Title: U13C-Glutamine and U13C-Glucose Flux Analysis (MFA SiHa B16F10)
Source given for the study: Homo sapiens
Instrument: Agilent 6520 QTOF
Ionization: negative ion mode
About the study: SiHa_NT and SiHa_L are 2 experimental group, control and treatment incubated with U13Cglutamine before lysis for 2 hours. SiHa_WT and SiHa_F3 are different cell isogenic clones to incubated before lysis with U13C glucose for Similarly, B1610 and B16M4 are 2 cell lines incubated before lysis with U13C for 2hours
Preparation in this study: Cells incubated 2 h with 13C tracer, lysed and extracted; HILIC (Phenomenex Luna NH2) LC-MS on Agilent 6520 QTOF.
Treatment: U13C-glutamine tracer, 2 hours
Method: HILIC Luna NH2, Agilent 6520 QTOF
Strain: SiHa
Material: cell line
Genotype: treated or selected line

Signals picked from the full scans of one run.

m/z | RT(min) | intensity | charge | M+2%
580.030 | 18.26 | 2.1e3 | - | -
213.002 | 18.26 | 1.0e3 | - | -
236.862 | 18.27 | 2.2e3 | - | -
294.884 | 18.27 | 1.2e3 | - | -
307.990 | 18.27 | 1.1e3 | - | -
271.880 | 18.27 | 9.5e2 | - | -
294.993 | 18.29 | 3.0e3 | - | -
147.030 | 18.29 | 1.5e3 | - | -
156.987 | 18.29 | 1.4e3 | - | -
293.997 | 18.29 | 1.1e3 | - | -
129.020 | 18.31 | 2.4e3 | - | -
447.275 | 18.31 | 1.5e3 | - | -
230.911 | 18.31 | 9.6e2 | - | -
254.894 | 18.32 | 1.8e3 | 3 | -
620.021 | 18.32 | 1.1e3 | - | -
85.031 | 18.34 | 9.5e2 | - | -
742.067 | 18.36 | 2.7e3 | 1 | -
254.962 | 18.36 | 1.7e3 | - | -
332.853 | 18.36 | 1.1e3 | - | -
312.986 | 18.37 | 1.0e3 | - | -
120.038 | 18.39 | 1.8e3 | - | -
780.025 | 18.39 | 1.2e3 | - | -
309.506 | 18.39 | 1.1e3 | - | -
252.871 | 18.39 | 9.4e2 | - | -
348.848 | 18.41 | 1.1e3 | - | -
311.901 | 18.41 | 1.0e3 | - | -
197.036 | 18.42 | 1.2e3 | - | -
461.291 | 18.42 | 1.2e3 | - | -
198.909 | 18.42 | 1.1e3 | - | -
580.028 | 18.42 | 1.1e3 | - | -
193.904 | 18.42 | 1.1e3 | - | -
430.830 | 18.42 | 9.6e2 | - | -
271.881 | 18.44 | 1.2e3 | - | -
330.899 | 18.44 | 1.2e3 | - | -
475.296 | 18.44 | 1.1e3 | - | -
211.077 | 18.44 | 1.1e3 | - | -
285.048 | 18.47 | 1.2e3 | - | -
177.895 | 18.47 | 1.1e3 | - | -
473.288 | 18.47 | 9.7e2 | - | -
236.866 | 18.51 | 2.4e3 | - | -
